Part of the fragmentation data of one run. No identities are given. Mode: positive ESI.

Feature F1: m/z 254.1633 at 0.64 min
98.065 [4] 125.074 [9] 153.110 [4] 166.132 [5] 167.117 [14] 194.135 [10] 195.113 [100] 196.116 [4] 237.131 [3] 254.162 [8]

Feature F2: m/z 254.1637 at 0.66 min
98.063 [4] 103.047 [3] 125.073 [14] 150.089 [3] 166.135 [7] 167.117 [35] 194.129 [14] 195.113 [100] 196.115 [18] 254.161 [6]

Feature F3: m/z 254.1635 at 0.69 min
125.073 [7] 149.099 [4] 166.129 [6] 167.116 [22] 168.115 [7] 194.130 [9] 195.113 [100] 196.114 [15] 234.946 [8] 254.162 [13]

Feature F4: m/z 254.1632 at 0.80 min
98.058 [5] 99.068 [4] 122.097 [4] 125.069 [12] 167.117 [38] 194.126 [6] 195.114 [100] 196.119 [15] 234.955 [6] 254.162 [6]

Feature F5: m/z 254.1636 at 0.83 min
98.058 [9] 125.074 [12] 154.075 [8] 167.116 [32] 168.123 [9] 194.122 [6] 195.114 [100] 196.116 [9] 234.946 [5] 254.161 [7]

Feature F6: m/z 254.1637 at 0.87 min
98.060 [14] 122.094 [6] 125.072 [12] 154.075 [6] 167.118 [28] 168.120 [2] 194.134 [5] 195.114 [100] 196.116 [10] 254.161 [3]

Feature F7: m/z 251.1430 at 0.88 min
98.062 [17] 125.074 [10] 150.097 [9] 167.116 [11] 186.928 [7] 194.130 [14] 195.114 [100] 203.025 [7] 216.940 [13] 234.959 [10]

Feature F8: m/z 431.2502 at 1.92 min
70.064 [18] 86.101 [18] 171.120 [14] 187.142 [35] 215.140 [14] 216.144 [15] 217.119 [100] 241.128 [14] 318.166 [19] 332.144 [14]

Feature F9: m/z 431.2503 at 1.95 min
70.068 [14] 98.062 [8] 181.100 [11] 187.146 [10] 199.111 [9] 215.140 [15] 217.119 [100] 243.032 [8] 250.047 [8] 300.152 [12]

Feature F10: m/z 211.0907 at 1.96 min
120.983 [11] 123.046 [8] 140.056 [13] 141.046 [7] 168.070 [100] 169.072 [19] 183.091 [28] 184.095 [10] 196.060 [27] 197.070 [16]

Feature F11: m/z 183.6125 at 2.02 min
70.065 [6] 81.048 [9] 83.061 [26] 86.093 [22] 93.047 [18] 110.072 [100] 131.977 [6] 154.074 [8] 156.075 [11] 162.108 [6]

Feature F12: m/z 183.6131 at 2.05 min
82.049 [6] 83.062 [37] 86.097 [9] 93.044 [7] 94.058 [4] 110.072 [100] 111.076 [5] 121.081 [3] 149.076 [4] 168.066 [4]

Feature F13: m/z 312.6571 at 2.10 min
83.063 [14] 110.071 [100] 156.076 [30] 166.055 [11] 169.138 [26] 207.124 [22] 213.122 [34] 215.143 [13] 217.111 [14] 235.122 [22]

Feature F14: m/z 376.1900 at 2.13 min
116.071 [33] 125.071 [31] 135.092 [19] 136.078 [44] 181.098 [31] 229.151 [39] 233.129 [100] 234.130 [24] 279.130 [38] 312.188 [60]

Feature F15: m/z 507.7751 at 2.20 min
155.093 [23] 181.094 [29] 191.081 [45] 217.118 [100] 226.118 [30] 266.127 [32] 314.173 [65] 328.181 [34] 363.184 [49] 474.214 [46]

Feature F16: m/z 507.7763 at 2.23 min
110.071 [22] 155.096 [19] 217.118 [100] 266.126 [41] 314.172 [63] 345.169 [35] 346.152 [22] 363.180 [31] 474.209 [38] 491.236 [20]

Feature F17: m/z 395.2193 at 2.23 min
110.073 [100] 155.093 [40] 217.116 [55] 221.106 [12] 249.100 [24] 266.127 [74] 267.125 [15] 314.170 [12] 339.192 [12] 363.175 [16]

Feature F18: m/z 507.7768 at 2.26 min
110.071 [24] 208.110 [16] 217.119 [100] 246.121 [15] 266.125 [32] 314.172 [57] 345.168 [21] 346.150 [20] 363.177 [40] 474.210 [26]

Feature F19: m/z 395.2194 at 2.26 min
70.064 [22] 110.072 [68] 155.093 [47] 217.120 [41] 249.104 [46] 266.125 [100] 267.129 [17] 314.169 [23] 328.151 [19] 393.199 [19]

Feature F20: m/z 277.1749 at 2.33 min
70.067 [64] 84.040 [27] 86.095 [54] 98.057 [22] 147.078 [23] 169.135 [24] 183.150 [100] 211.145 [71] 227.099 [27] 244.131 [37]

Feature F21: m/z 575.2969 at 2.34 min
120.079 [33] 216.098 [12] 217.135 [62] 218.130 [12] 226.118 [38] 234.111 [15] 245.128 [29] 331.161 [46] 428.214 [100] 575.298 [23]

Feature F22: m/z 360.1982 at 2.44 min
70.064 [11] 104.053 [11] 110.076 [2] 120.081 [3] 181.097 [3] 183.149 [3] 201.105 [2] 229.154 [100] 230.160 [11] 312.190 [3]

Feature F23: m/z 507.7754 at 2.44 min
155.095 [26] 181.096 [28] 191.085 [30] 217.118 [100] 266.124 [47] 314.169 [95] 328.171 [31] 345.172 [50] 363.176 [46] 473.221 [25]

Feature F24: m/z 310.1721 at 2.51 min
70.066 [23] 104.054 [35] 120.081 [41] 130.085 [20] 147.111 [37] 217.133 [59] 226.152 [23] 244.167 [100] 245.159 [19] 300.169 [17]

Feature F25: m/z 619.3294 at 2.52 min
104.053 [26] 226.153 [22] 229.100 [25] 244.163 [100] 245.162 [20] 376.168 [25] 377.171 [19] 391.234 [25] 488.290 [19] 619.321 [32]

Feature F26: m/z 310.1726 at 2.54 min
70.064 [25] 84.082 [31] 120.080 [31] 129.101 [24] 130.087 [26] 147.112 [39] 217.133 [57] 226.157 [21] 244.168 [100] 300.174 [16]

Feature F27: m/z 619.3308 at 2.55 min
147.113 [13] 201.108 [15] 217.136 [23] 229.099 [32] 244.166 [100] 263.136 [10] 341.173 [10] 376.170 [28] 488.285 [18] 619.325 [23]

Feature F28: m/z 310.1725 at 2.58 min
70.066 [24] 84.081 [17] 104.053 [26] 120.084 [21] 130.085 [19] 147.112 [45] 217.134 [58] 226.154 [19] 244.166 [100] 245.164 [16]

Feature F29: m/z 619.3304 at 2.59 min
70.065 [12] 120.080 [20] 147.111 [18] 167.082 [17] 201.107 [12] 217.136 [35] 218.138 [11] 244.165 [100] 259.074 [17] 376.169 [23]

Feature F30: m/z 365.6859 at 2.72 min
120.080 [13] 167.082 [100] 168.082 [17] 203.067 [10] 217.136 [19] 218.141 [9] 231.128 [15] 244.161 [21] 245.163 [12] 265.114 [11]

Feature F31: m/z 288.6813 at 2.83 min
70.063 [14] 94.045 [12] 110.071 [100] 111.069 [11] 116.068 [22] 145.049 [20] 146.064 [11] 177.075 [12] 178.131 [73] 223.154 [46]

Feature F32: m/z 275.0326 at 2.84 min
112.021 [7] 114.968 [7] 115.125 [10] 123.014 [10] 137.007 [12] 173.027 [7] 230.054 [7] 234.005 [7] 258.128 [10] 275.032 [100]

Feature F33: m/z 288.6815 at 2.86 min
84.080 [15] 86.094 [12] 95.058 [17] 110.072 [100] 150.116 [12] 166.096 [16] 178.133 [55] 206.128 [16] 223.157 [67] 251.159 [14]

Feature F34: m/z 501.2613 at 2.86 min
120.081 [26] 183.147 [30] 184.077 [41] 204.136 [34] 213.083 [18] 217.131 [20] 229.097 [100] 230.113 [82] 233.125 [34] 337.229 [39]

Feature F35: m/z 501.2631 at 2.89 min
155.081 [32] 183.151 [22] 213.087 [17] 217.134 [16] 230.115 [100] 233.129 [23] 245.131 [12] 252.134 [14] 261.125 [13] 337.226 [22]

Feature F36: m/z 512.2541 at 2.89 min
136.076 [87] 147.040 [20] 183.148 [20] 217.133 [100] 233.125 [30] 261.117 [23] 359.206 [41] 475.724 [23] 502.254 [32] 506.268 [21]

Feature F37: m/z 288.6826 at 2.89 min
70.060 [11] 83.058 [9] 95.058 [10] 110.072 [100] 111.073 [9] 116.072 [17] 178.136 [32] 179.137 [14] 223.156 [78] 251.148 [18]

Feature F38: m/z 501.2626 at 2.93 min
70.064 [50] 155.080 [54] 183.148 [43] 204.139 [28] 213.086 [30] 217.138 [44] 230.114 [100] 233.132 [44] 240.173 [24] 337.222 [37]

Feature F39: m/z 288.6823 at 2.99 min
70.067 [8] 83.062 [6] 86.094 [8] 95.060 [9] 110.072 [100] 116.072 [17] 178.134 [47] 223.156 [46] 224.157 [10] 251.153 [18]

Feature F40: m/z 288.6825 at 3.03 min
70.064 [13] 86.097 [17] 110.072 [100] 116.069 [32] 141.099 [13] 178.133 [43] 181.106 [11] 223.159 [58] 224.159 [13] 251.147 [28]

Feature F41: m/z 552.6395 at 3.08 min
89.061 [13] 144.075 [6] 183.147 [36] 211.145 [39] 212.149 [12] 229.155 [100] 278.215 [8] 324.225 [14] 437.223 [7] 552.640 [17]

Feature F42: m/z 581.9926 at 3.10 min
89.062 [27] 144.075 [16] 177.111 [26] 188.106 [15] 481.250 [9] 525.294 [10] 569.320 [11] 579.989 [12] 580.318 [14] 581.988 [100]

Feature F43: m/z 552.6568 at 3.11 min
87.101 [7] 89.057 [8] 183.148 [63] 211.145 [88] 229.155 [100] 230.158 [14] 306.220 [8] 324.225 [11] 342.243 [11] 439.286 [5]

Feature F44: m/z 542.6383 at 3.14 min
144.073 [46] 166.094 [31] 168.107 [19] 189.034 [25] 199.094 [21] 212.132 [28] 437.224 [16] 540.627 [38] 540.940 [18] 542.633 [100]

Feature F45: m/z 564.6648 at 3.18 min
133.085 [100] 144.083 [81] 159.107 [79] 166.080 [74] 177.125 [62] 251.178 [64] 272.135 [72] 302.140 [64] 450.194 [85] 490.297 [70]

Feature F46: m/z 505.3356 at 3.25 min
195.121 [8] 199.094 [8] 211.087 [8] 260.157 [7] 312.713 [10] 325.729 [12] 379.988 [8] 420.214 [8] 473.261 [8] 505.335 [100]

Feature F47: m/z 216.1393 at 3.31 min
104.045 [5] 130.065 [6] 144.037 [6] 158.055 [13] 159.068 [85] 160.079 [5] 172.072 [11] 184.080 [6] 186.049 [9] 216.135 [100]

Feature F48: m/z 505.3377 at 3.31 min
133.085 [7] 144.083 [6] 156.074 [7] 242.208 [9] 244.139 [8] 277.150 [7] 278.171 [9] 287.044 [12] 324.212 [11] 505.334 [100]

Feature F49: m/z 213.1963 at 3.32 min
100.047 [14] 130.072 [9] 138.124 [11] 159.068 [100] 172.080 [14] 173.085 [12] 179.031 [15] 184.086 [10] 196.065 [12] 211.087 [23]

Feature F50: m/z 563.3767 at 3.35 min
136.072 [11] 227.105 [10] 250.185 [16] 251.117 [9] 262.216 [13] 334.239 [10] 336.153 [10] 449.180 [11] 545.233 [11] 563.372 [100]

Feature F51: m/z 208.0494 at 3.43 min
98.979 [8] 109.072 [10] 125.041 [7] 125.955 [7] 126.041 [9] 130.039 [11] 152.049 [23] 153.050 [9] 179.062 [100] 180.054 [24]

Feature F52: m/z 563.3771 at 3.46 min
111.038 [6] 123.110 [5] 227.124 [4] 233.087 [4] 250.158 [6] 284.189 [4] 309.161 [4] 357.168 [5] 375.367 [6] 563.374 [100]

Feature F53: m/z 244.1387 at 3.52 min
146.064 [19] 158.061 [35] 159.069 [100] 162.057 [44] 172.072 [51] 176.069 [18] 184.076 [20] 188.072 [20] 198.091 [18] 212.107 [19]

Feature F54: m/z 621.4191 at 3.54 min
72.083 [9] 230.170 [9] 231.099 [7] 260.167 [8] 283.170 [8] 335.021 [8] 351.171 [11] 402.734 [9] 413.343 [9] 621.420 [100]

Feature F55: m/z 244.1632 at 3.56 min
131.063 [17] 132.043 [20] 145.064 [16] 159.067 [100] 172.075 [75] 175.076 [25] 183.070 [28] 184.072 [67] 186.057 [21] 242.152 [20]

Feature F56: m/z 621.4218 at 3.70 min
168.140 [4] 277.142 [4] 309.015 [4] 318.044 [7] 365.316 [4] 407.120 [6] 415.172 [5] 428.090 [6] 527.300 [4] 621.416 [100]

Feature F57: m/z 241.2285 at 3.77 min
70.063 [19] 98.979 [19] 159.070 [96] 160.073 [26] 172.077 [100] 184.075 [90] 185.090 [38] 186.063 [18] 199.096 [20] 213.074 [20]

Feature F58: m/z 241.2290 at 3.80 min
142.055 [11] 146.061 [11] 158.061 [12] 159.067 [100] 160.076 [16] 168.085 [11] 172.076 [21] 184.078 [47] 185.085 [37] 194.098 [10]

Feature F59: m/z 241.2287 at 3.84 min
136.109 [8] 146.064 [7] 158.060 [8] 159.068 [100] 162.047 [6] 172.078 [25] 183.070 [15] 184.078 [26] 185.083 [26] 198.093 [7]

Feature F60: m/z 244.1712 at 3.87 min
147.067 [6] 159.069 [77] 160.074 [9] 172.075 [41] 173.082 [10] 175.062 [22] 184.075 [23] 185.084 [12] 242.152 [16] 244.172 [100]

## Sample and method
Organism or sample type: Pseudomonas aeruginosa
Mass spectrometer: microTOF LC
Study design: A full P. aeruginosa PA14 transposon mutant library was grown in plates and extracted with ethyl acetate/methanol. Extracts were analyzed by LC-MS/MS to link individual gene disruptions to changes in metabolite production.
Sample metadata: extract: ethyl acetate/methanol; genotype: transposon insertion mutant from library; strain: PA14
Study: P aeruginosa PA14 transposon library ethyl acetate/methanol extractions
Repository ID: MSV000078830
